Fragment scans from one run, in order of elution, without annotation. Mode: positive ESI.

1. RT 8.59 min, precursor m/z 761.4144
146.0188:0.05
189.0303:0.05
241.0622:0.15
242.0655:0.06
245.0935:0.17
246.0957:0.10
372.2024:0.05
401.2086:0.81
402.2118:1.00
403.2150:0.22
693.3056:0.05
694.3119:0.05
702.3561:0.12
703.3642:0.09

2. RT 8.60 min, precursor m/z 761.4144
701.5651:0.14
702.3586:1.00
703.2935:0.33

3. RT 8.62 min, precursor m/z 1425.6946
723.3672:0.59
724.3510:1.00
725.3308:0.64

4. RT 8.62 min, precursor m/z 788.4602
164.0828:0.03
164.8360:0.03
189.0310:0.06
241.0627:0.13
245.0937:0.22
291.8011:0.04
342.9337:0.03
401.2086:1.00
477.9850:0.03
622.0565:0.03
651.2230:0.03
684.6309:0.04
701.3649:0.05
716.4622:0.03

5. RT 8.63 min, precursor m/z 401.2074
189.0462:0.31
241.0822:0.06
245.0736:1.00
301.0809:0.05
345.2241:0.05

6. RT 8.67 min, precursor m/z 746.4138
189.0309:0.06
241.0623:0.14
245.0936:0.24
301.1557:0.03
371.1979:0.03
401.2085:1.00
402.2115:0.02
701.3574:0.08

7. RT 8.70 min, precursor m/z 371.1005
91.0572:0.02
149.0447:0.06
241.0623:0.17
266.9988:1.00
268.9781:0.04
281.0508:0.14
285.0095:0.97
299.0617:0.05
339.0373:0.05
355.0699:1.00

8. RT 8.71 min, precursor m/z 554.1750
242.7604:0.87
255.2140:0.95
266.9911:0.99
271.7539:0.86
277.8877:0.92
304.1950:0.83
404.0770:1.00
529.2362:0.95

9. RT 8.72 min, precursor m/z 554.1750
371.0551:0.91
436.3752:0.08
493.5026:0.18
494.3198:0.23
495.3689:0.16
496.1921:0.21
511.3901:0.24
518.6143:0.28
522.6182:0.09
524.4914:0.17
535.6536:0.33
536.4655:0.59
537.3536:1.00
545.4576:0.15

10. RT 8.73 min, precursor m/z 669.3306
181.0261:0.19
245.0939:0.08
283.1094:0.12
313.1200:0.32
339.1724:0.03
369.1826:1.00
370.1859:0.07
383.1982:0.03
501.1441:0.04
557.2070:0.54
558.2092:0.05
613.2690:0.91
614.2737:0.10
669.3317:0.41

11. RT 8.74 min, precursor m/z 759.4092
189.0316:0.03
241.0622:0.11
245.0937:0.21
301.1564:0.02
371.1968:0.04
401.2085:1.00
701.3577:0.11

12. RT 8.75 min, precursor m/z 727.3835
427.2434:0.09
613.2999:0.05
667.4183:0.02
669.3393:1.00
670.3727:0.07
671.3945:0.17
684.4379:0.03
708.6314:0.02

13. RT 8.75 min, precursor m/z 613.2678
181.0264:0.07
189.0315:0.05
227.0474:0.06
245.0943:0.10
283.1100:0.14
297.1258:0.03
313.1204:1.00
314.1242:0.11
369.1833:0.26
370.1867:0.04
501.1448:0.08
557.2079:0.78
558.2104:0.15
613.2704:0.33

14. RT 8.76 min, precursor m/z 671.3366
181.0260:0.27
283.1093:0.12
284.1128:0.11
313.1198:0.30
314.1235:0.25
369.1826:0.72
370.1859:0.99
371.1884:0.44
557.2065:0.14
558.2099:0.56
559.2122:0.47
614.2722:0.98
615.2755:1.00
671.3386:0.58

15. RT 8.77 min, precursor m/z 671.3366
369.2141:0.04
370.2265:0.05
558.2383:0.06
559.2354:0.03
613.4515:0.14
614.3501:1.00
615.2011:0.42

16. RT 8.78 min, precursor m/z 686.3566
184.2344:0.03
430.9624:0.03
440.8132:0.04
506.4235:0.03
574.1760:0.03
627.4755:0.08
630.1892:0.12
669.2583:1.00

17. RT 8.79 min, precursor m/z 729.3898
427.2386:0.03
429.2619:0.03
613.5413:0.12
614.4047:0.12
669.3402:0.76
670.3699:1.00
671.2600:0.18
672.2563:0.04
673.2258:0.05
697.1335:0.02
701.4541:0.02
711.5895:0.06
714.8127:0.02
729.3969:0.33

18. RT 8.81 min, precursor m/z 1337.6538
369.1204:0.03
557.2123:0.11
613.2136:0.40
669.2648:1.00
670.0461:0.02

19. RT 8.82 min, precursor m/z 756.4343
456.3306:0.04
613.3891:0.14
669.3824:1.00
670.5105:0.11
696.4707:0.02
712.9547:0.04
713.6207:0.25

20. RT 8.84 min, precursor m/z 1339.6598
313.2168:0.03
369.1006:0.05
370.3006:0.02
557.3022:0.13
558.1813:0.11
559.2438:0.06
613.3238:0.38
614.2875:0.37
615.3079:0.20
669.3629:0.67
670.4015:1.00
671.3923:0.59

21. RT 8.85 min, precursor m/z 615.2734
181.0260:0.09
245.0936:0.06
283.1093:0.09
284.1126:0.08
313.1200:0.44
314.1236:0.58
315.1258:0.44
369.1827:0.13
370.1861:0.22
371.1884:0.23
503.1500:0.08
558.2104:0.27
559.2121:1.00
615.2757:0.58

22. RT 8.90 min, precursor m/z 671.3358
181.0260:0.24
283.1091:0.10
284.1126:0.09
313.1198:0.23
314.1237:0.25
369.1826:0.61
370.1860:0.94
371.1885:0.46
557.2057:0.13
558.2100:0.51
559.2122:0.45
614.2723:0.79
615.2757:1.00
671.3386:0.60

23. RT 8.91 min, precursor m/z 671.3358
369.2300:0.05
370.2029:0.06
371.1837:0.03
558.2313:0.07
559.2488:0.06
613.5326:0.15
614.3812:1.00
615.2621:0.83

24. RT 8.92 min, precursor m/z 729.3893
613.2679:0.08
614.2714:0.13
669.3221:0.45
670.2824:1.00
671.3032:0.21
685.4702:0.02

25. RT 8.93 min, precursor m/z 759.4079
127.0153:0.19
197.0578:0.15
227.0679:0.94
241.0634:0.05
245.0932:0.15
325.9801:0.04
363.1717:0.21
401.2085:1.00
419.2340:0.13
557.1860:0.06
575.3497:0.84
657.3754:0.05
691.3130:0.22
701.3581:0.35

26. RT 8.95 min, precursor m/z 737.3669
181.0260:0.04
195.0416:0.12
245.0934:0.04
283.1091:0.06
313.1198:0.17
369.1825:0.48
383.1954:0.02
546.2581:0.20
547.2579:0.08
557.2059:0.50
613.2686:1.00
669.3313:0.59

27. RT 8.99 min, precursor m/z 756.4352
538.3372:0.05
613.3370:0.06
669.3339:1.00
670.3580:0.06
671.2565:0.05
695.9443:0.04
697.7784:0.04
698.7142:0.09
699.6621:0.05
707.3985:0.06
713.6040:0.11
724.5801:0.04
738.3339:0.07
739.4904:0.05

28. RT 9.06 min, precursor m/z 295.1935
95.0769:0.07
113.1515:0.06
123.1612:0.10
165.2121:0.17
181.1853:0.07
235.2238:0.07
237.1414:0.06
245.2227:0.15
249.1912:0.10
253.2450:0.20
259.1944:0.16
263.2490:0.77
277.1470:1.00
278.3284:0.14

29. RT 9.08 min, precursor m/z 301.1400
240.2320:0.01
301.1432:1.00

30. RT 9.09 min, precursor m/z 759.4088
184.0737:0.02
189.0311:0.05
241.0621:0.09
245.0936:0.20
283.2652:0.02
371.1953:0.04
401.2084:1.00
419.1735:0.04
459.2063:0.03
701.3560:0.12

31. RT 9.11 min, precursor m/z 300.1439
106.1096:0.30
153.1772:0.33
170.9386:0.28
197.1792:0.59
200.1665:0.31
212.2255:0.51
218.0102:0.59
237.2132:0.34
241.2178:0.28
243.2224:0.42
245.1481:1.00
253.1803:0.26
257.0573:0.33
270.2654:0.80

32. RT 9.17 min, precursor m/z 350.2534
115.0936:0.23
117.0729:0.05
133.1042:0.09
135.0836:0.04
143.0886:0.20
171.1198:1.00
218.1569:0.04
350.2541:0.04

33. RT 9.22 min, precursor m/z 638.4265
165.0310:0.14
184.0735:0.02
241.0624:0.05
242.0658:0.03
297.1253:0.06
298.1287:0.06
353.1879:0.51
354.1912:0.62
525.2190:0.06
526.2230:0.21
581.2812:0.13
582.2842:1.00

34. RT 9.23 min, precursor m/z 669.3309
165.0312:0.06
181.0261:0.07
189.0312:0.05
195.0418:1.00
229.0990:0.18
245.0939:0.19
313.1200:0.11
363.1724:0.14
369.2137:0.56
385.2139:0.39
501.1440:0.05
557.2070:0.63
613.2689:0.69
669.3285:0.21

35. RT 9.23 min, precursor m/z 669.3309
369.1926:0.19
385.2137:0.12
557.1823:0.08
613.2122:1.00

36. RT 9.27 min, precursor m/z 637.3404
165.0311:0.02
241.0625:0.02
297.1251:0.03
353.1877:0.38
525.1520:0.01
525.2216:0.08
581.2828:0.55
637.3417:1.00

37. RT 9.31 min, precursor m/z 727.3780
184.0741:0.04
229.0988:0.17
239.0835:0.04
245.0936:0.20
255.0789:0.04
283.1478:0.05
285.1624:0.05
299.1388:0.04
301.1572:0.05
339.2098:0.04
369.2184:1.00
385.2135:0.78
613.2605:0.05
669.3702:0.61

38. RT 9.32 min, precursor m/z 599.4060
133.0860:0.15
177.1127:0.05
180.0147:0.03
219.1743:0.85
220.1776:1.00
221.1809:0.32
313.1197:0.02
543.1880:0.05
566.3917:0.02
599.4131:0.06

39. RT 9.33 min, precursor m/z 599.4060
203.0741:0.02
204.2238:0.02
219.1574:0.81
220.1487:1.00
221.1352:0.40
525.5952:0.04
526.2917:0.07
539.1183:0.04
541.1490:0.02
543.2278:0.03
580.8180:0.07
581.5062:0.37
582.3593:0.53
599.4116:0.11

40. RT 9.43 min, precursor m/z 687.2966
184.0735:0.03
198.9922:0.20
239.0468:0.02
331.0861:0.23
387.1485:0.65
519.1098:0.14
575.1721:0.81
631.2343:1.00
687.2961:0.23

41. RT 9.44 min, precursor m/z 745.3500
91.1093:0.06
133.0859:0.26
156.8692:0.07
163.7950:0.07
177.1107:0.08
184.0732:1.00
224.8704:0.06
500.2799:0.08
544.3320:0.08
561.4094:0.12
562.4188:0.09
657.3928:0.06
667.4742:0.12
706.2222:0.06

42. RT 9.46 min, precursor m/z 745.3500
184.1093:0.07
629.0544:0.06
659.4914:0.05
660.1516:0.15
660.9849:0.10
685.2722:0.35
686.2791:0.16
687.2800:0.17
701.3934:0.11
702.6986:0.06
709.2886:0.10
726.4097:0.13
727.5012:1.00
728.5027:0.39

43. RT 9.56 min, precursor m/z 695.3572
90.9626:0.03
137.0357:0.03
184.0731:1.00
185.0770:0.15
188.8216:0.03
198.9240:0.03
227.2145:0.03
331.7938:0.03
337.3472:0.03
401.1640:0.03
457.1948:0.08
508.6171:0.03
575.1841:0.03
680.2407:0.03

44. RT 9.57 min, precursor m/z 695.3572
184.0038:1.00
185.0553:0.15
457.1766:0.13
503.4154:0.09
610.0518:0.39
621.3157:0.14
635.4110:0.24
637.3765:0.68
649.3219:0.13
659.3162:0.13
665.1324:0.12
677.2701:0.49
678.5201:0.26
686.3290:0.09

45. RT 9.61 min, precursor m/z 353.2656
171.1715:0.05
172.2200:0.05
173.0922:0.04
218.2110:0.04
219.1823:0.03
220.1504:0.05
230.1940:0.03
279.0815:0.03
293.0244:0.06
295.1845:0.02
317.3313:0.03
335.2083:0.16
336.2878:0.03
353.2623:1.00

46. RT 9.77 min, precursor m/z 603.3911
431.3022:0.05
487.3360:0.08
517.5056:0.05
518.5045:0.05
543.1761:0.21
544.2082:0.09
545.3407:1.00
547.3621:0.08
567.2654:0.07
571.3354:0.06
584.8357:0.17
585.5186:0.49
586.4716:0.28
594.6224:0.09

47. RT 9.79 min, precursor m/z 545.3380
319.1094:0.14
375.1720:1.00
431.2347:0.31
487.2974:0.05

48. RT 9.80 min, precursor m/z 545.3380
375.1751:0.25
431.2017:0.79
431.8531:0.02
487.2830:1.00
487.9529:0.03
489.2434:0.18

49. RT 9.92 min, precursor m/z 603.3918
375.1994:0.14
431.1740:0.34
487.1574:0.43
513.3767:0.07
521.1539:0.07
527.4318:0.07
543.3079:0.19
545.3172:1.00
547.4725:0.09
567.2233:0.09
584.3323:0.14
585.4161:0.37
586.4148:0.20
603.3868:0.53

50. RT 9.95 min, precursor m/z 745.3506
104.1070:0.10
145.0434:0.04
184.0733:0.30
235.2036:0.04
260.2258:0.04
311.8554:0.04
370.2496:0.04
387.1517:0.08
504.3977:0.04
519.0611:0.04
575.1638:0.05
631.2348:0.52
687.2968:1.00
745.3510:0.32

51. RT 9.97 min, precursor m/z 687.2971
147.1170:0.03
198.9924:0.28
239.0470:0.03
245.0940:0.02
275.0237:0.03
331.0866:0.33
387.1490:0.80
519.1104:0.19
575.1729:0.92
631.2354:1.00
687.2980:0.20

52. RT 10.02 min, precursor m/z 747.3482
184.1111:0.02
562.3550:0.03
644.4189:0.02
686.7166:0.03
687.4103:0.09
688.4017:0.46
689.3505:1.00
690.2926:0.04
711.3198:0.07
728.8256:0.03
729.6599:0.11
739.1346:0.04

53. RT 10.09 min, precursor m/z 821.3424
560.2957:0.18
580.2534:1.00
636.2628:0.66
692.2816:0.21
705.2374:0.20
735.6885:0.21
736.4208:0.30
760.2919:0.15
761.3306:0.54
762.7263:0.22
763.4559:0.25
785.0337:0.17
803.4855:0.81
804.6483:0.65

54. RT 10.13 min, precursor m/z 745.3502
184.1728:0.06
357.2577:0.02
629.3649:0.03
659.4052:0.03
660.2737:0.03
661.0793:0.02
685.5222:0.12
687.2794:1.00
688.3295:0.04
689.3860:0.06
701.1382:0.02
708.6555:0.02
727.5203:0.28
728.6349:0.10

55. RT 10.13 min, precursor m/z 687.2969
198.9922:0.19
239.0468:0.03
275.0237:0.02
331.0862:0.23
387.1487:0.67
519.1094:0.15
575.1722:0.78
631.2347:1.00
687.2973:0.23

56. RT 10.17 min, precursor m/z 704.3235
184.1377:0.25
561.4217:0.08
568.8710:0.09
619.1143:0.21
644.1525:0.13
645.3447:0.13
646.4801:0.18
648.3343:0.16
668.1020:0.09
685.6886:0.08
686.7988:0.46
687.4837:1.00
695.3490:0.92
696.0560:0.21

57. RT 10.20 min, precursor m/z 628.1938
223.1418:0.72
355.1518:0.18
371.0975:1.00
371.9246:0.10
415.3737:0.13
445.1259:0.61
543.0797:0.21
565.1730:0.10
568.4528:0.10
569.9556:0.11
592.6458:0.13
593.3392:0.36
610.3542:0.31
611.4048:0.58

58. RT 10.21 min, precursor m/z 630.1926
223.1274:0.37
224.1686:0.45
371.1709:0.42
372.1454:0.33
373.1000:0.77
447.1361:0.49
495.2190:0.28
545.3283:0.46
570.4427:0.28
573.1642:0.39
595.0559:1.00
611.6224:0.45
612.5073:0.50
613.5694:0.96

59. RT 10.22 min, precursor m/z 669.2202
181.0261:0.18
189.0321:0.02
195.0410:0.02
245.0937:0.08
283.1093:0.12
313.1201:0.30
339.1723:0.03
353.1860:0.02
369.1825:1.00
383.1979:0.03
501.1425:0.03
557.2067:0.51
613.2689:0.94

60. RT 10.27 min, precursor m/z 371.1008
149.0448:0.07
266.9991:0.97
268.9780:0.05
281.0514:0.16
285.0097:0.93
299.0603:0.03
310.3109:0.03
339.0386:0.05
355.0702:1.00

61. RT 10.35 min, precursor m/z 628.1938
184.0928:0.31
221.1169:0.11
223.0849:0.56
224.9591:0.11
355.1339:0.18
371.1246:0.46
415.2721:0.12
445.1647:0.28
527.3088:0.12
568.4094:0.20
570.0036:0.36
593.1136:0.43
610.3209:0.50
611.4485:1.00

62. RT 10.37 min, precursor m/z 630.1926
184.2014:0.31
223.2023:0.42
230.9513:0.30
371.1602:0.45
373.2372:0.28
378.4205:0.26
386.3177:0.38
447.1680:0.26
545.0369:0.96
570.0823:0.72
583.8752:0.29
612.3351:1.00
613.4492:0.43
621.0035:0.26

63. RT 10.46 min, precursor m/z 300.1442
114.1325:0.06
119.1435:0.05
120.1107:0.06
131.1541:0.07
163.0101:0.07
168.1853:0.08
189.1234:0.06
205.1376:0.06
212.0503:0.11
226.1480:0.07
232.2918:0.06
243.2781:0.07
282.2137:0.45
283.2073:1.00

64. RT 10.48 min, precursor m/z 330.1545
145.1045:0.11
186.0582:0.18
258.0980:0.02
330.1553:1.00

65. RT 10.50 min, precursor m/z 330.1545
145.1117:0.33
186.1815:0.96
207.1419:0.39
213.2238:0.14
258.0860:0.30
268.2891:0.34
270.2443:0.71
272.2663:0.29
273.0369:0.13
284.0763:0.12
294.2349:0.28
311.3490:0.35
312.3402:1.00
313.1503:0.58

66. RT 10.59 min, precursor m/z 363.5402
90.1263:1.00
111.0978:0.33
111.9981:0.43
130.0909:0.32
160.1523:0.40
165.8670:0.29
210.8085:0.38
355.7230:0.43

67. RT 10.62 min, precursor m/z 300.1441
123.1297:0.05
168.0878:0.07
189.2088:0.08
200.0875:0.12
201.2083:0.08
202.1164:0.09
215.0583:0.16
218.2063:0.14
240.1073:0.35
241.0533:0.05
242.1134:0.12
272.0983:0.07
282.2765:0.52
283.2207:1.00

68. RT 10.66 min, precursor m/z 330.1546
88.1100:0.50
120.1540:0.05
186.1140:0.05
268.2813:0.04
270.2782:0.03
297.3139:0.05
298.2753:1.00
312.3197:0.04
313.2996:0.03

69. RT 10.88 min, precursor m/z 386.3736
238.0127:0.09
254.2592:0.17
296.0986:0.11
301.0931:0.11
326.2883:0.10
327.1241:0.10
329.0937:0.09
330.2981:0.23
341.3765:0.17
342.2644:0.08
350.3404:0.45
351.2979:0.13
368.3375:1.00
369.2680:0.79

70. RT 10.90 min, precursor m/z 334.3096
95.0853:0.14
109.1011:0.16
121.1012:0.06
123.1169:0.15
135.1169:0.08
137.1326:0.10
149.1326:0.07
151.1482:0.05
163.1483:0.05
198.1853:0.04
289.2892:0.05
299.2735:0.16
317.2841:1.00
334.3082:0.94

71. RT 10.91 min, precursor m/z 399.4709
115.0717:0.09
123.1153:0.06
143.0107:0.16
162.8015:0.06
176.8046:0.05
199.0728:0.54
213.0547:1.00
214.0578:0.11
269.2187:0.06
296.2956:0.19
299.1620:0.10
348.2545:0.06
353.3217:0.09
358.4445:0.70

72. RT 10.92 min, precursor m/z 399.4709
199.1404:0.08
255.2411:0.04
296.3165:0.05
299.1636:0.46
300.1896:0.03
311.1779:0.03
343.2151:0.03
353.2129:0.02
357.4130:0.03
358.4076:1.00
359.0528:0.03
376.3632:0.08
381.2092:0.12
382.2748:0.03

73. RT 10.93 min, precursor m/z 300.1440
106.0672:0.06
150.9752:0.02
177.1129:0.02
183.1740:0.02
212.1599:0.03
214.0196:0.03
223.0237:0.02
240.1872:0.04
242.1021:0.09
245.2195:0.03
255.2042:0.03
282.3077:0.20
283.2165:0.36
300.1444:1.00

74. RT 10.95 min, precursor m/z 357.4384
356.2924:0.03
356.3513:0.01
356.4332:0.12
357.1466:0.05
357.2705:0.01
357.3041:0.01
357.3268:0.01
357.3497:0.01
357.3684:0.01
357.4394:1.00

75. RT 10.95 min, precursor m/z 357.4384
265.2563:0.44
283.2453:0.55
297.3159:0.21
298.9817:0.29
310.3767:0.65
311.3727:0.53
326.2437:0.23
339.2054:1.00

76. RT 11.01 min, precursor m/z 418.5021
98.9751:0.09
357.4359:0.14
358.3119:0.04
358.3282:0.02
376.4558:1.00
377.4586:0.31

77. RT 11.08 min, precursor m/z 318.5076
93.0916:0.16
94.1317:0.19
95.1329:1.00
96.1081:0.13
111.1105:0.89
126.1474:0.07
127.1567:0.43
135.0106:0.15
151.1938:0.06
163.1669:0.10
165.2119:0.07
205.2054:0.07
235.2778:0.08
300.3045:0.28

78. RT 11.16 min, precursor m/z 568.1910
149.0447:0.19
177.2164:0.08
217.0845:0.08
223.0638:0.29
237.0796:1.00
281.0508:0.71
299.0627:0.21
341.0201:0.11
355.0706:0.92
415.0385:0.14
430.4175:0.08
464.9085:0.11
521.0087:0.09

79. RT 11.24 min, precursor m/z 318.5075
92.1154:0.04
93.0809:0.18
94.1295:0.20
95.0795:0.87
106.1278:0.07
111.1309:1.00
118.1528:0.09
123.1091:0.04
150.0916:0.07
190.8295:0.03
197.1912:0.03
221.1080:0.10
279.9873:0.09
300.8150:0.15

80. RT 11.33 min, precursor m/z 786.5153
568.3718:0.20
629.6364:0.21
701.1025:0.53
701.9805:0.29
705.3411:0.34
726.4429:0.20
727.4660:0.25
728.6628:0.33
729.5344:0.24
730.5060:1.00
742.7840:0.16
750.3007:0.22
768.6353:0.41
769.6136:0.54

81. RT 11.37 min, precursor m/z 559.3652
405.3128:0.12
447.1483:0.17
458.9633:0.11
473.8986:0.16
475.2328:0.17
488.3310:0.10
499.1489:0.32
501.3413:0.38
503.2913:0.71
514.9456:0.11
522.8364:0.14
524.3679:0.15
541.4495:1.00
542.5103:0.48

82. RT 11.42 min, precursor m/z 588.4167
501.2383:0.59
502.3817:0.21
503.0506:0.87
525.1157:0.21
528.2957:0.54
529.1765:0.32
530.3691:0.59
531.3024:0.39
550.0511:0.26
552.2905:0.24
569.5323:0.30
570.7367:1.00
571.4772:0.97
579.5815:0.39

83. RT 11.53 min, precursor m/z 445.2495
300.1443:0.02
333.1248:0.24
333.2953:0.03
349.2597:0.02
385.2372:0.03
389.1874:1.00
445.2463:0.18

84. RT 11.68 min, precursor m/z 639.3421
413.2607:0.22
554.9262:0.34
563.1584:0.45
564.9904:0.33
579.2748:1.00
581.2365:0.79
582.2429:0.33
583.2859:0.94
595.3137:0.25
601.3123:0.54
603.1835:0.83
621.0302:0.38
621.6725:0.25
622.5174:0.24

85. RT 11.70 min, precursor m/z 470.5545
134.0105:0.19
152.0481:1.00
453.3126:0.12

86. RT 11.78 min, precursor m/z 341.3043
81.0651:0.29
83.0926:0.16
85.1130:0.13
95.0675:0.39
97.0929:0.41
109.0808:0.35
111.0831:0.24
123.1008:0.26
137.1349:0.19
151.1060:0.09
165.2136:0.06
249.2268:0.15
267.2304:0.56
285.2640:1.00

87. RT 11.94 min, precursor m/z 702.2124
189.0307:0.07
223.0638:0.30
241.0617:0.16
245.0936:0.26
266.9993:0.20
281.0508:0.39
285.0092:0.19
299.0614:0.16
341.0173:0.41
355.0704:1.00
359.0291:0.22
401.2084:0.59
402.2112:0.35
429.0903:0.11

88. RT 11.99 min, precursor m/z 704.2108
223.1088:0.16
297.0963:0.09
355.1156:0.11
357.0610:0.16
371.0887:0.20
372.1761:0.14
373.0388:0.24
429.1182:0.15
430.1341:0.13
431.0811:0.25
445.0575:0.26
446.1936:0.17
447.1732:0.54
669.0331:1.00

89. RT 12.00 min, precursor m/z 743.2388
184.0672:0.47
311.2913:0.23
358.3087:0.37
407.7036:0.26
600.4239:0.21
658.0748:0.56
659.0449:0.22
670.0308:0.36
683.0572:0.28
685.0320:0.52
707.4565:0.35
724.5235:0.29
725.5149:1.00
726.4866:0.22

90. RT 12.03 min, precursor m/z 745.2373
106.9843:0.06
184.0737:0.11
290.8854:0.06
346.2874:0.07
347.1956:0.06
374.2729:1.00
392.2852:0.08
409.0833:0.11
410.2495:0.80
510.8965:0.06
572.9291:0.06
657.2253:0.07
657.6430:0.06
690.5153:0.06

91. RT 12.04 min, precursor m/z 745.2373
358.3723:0.03
359.3029:0.03
374.4602:0.05
410.2618:1.00
659.4961:0.03
660.2884:0.04
685.3082:0.05
687.3947:0.05
689.3119:0.03
708.5477:0.03
709.5258:0.04
726.4214:0.05
727.6748:0.10
728.5313:0.06

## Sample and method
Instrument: LTQ Velos ETD
Run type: pooled QC
Method: lipidomics LC-MS/MS positive mode
Project: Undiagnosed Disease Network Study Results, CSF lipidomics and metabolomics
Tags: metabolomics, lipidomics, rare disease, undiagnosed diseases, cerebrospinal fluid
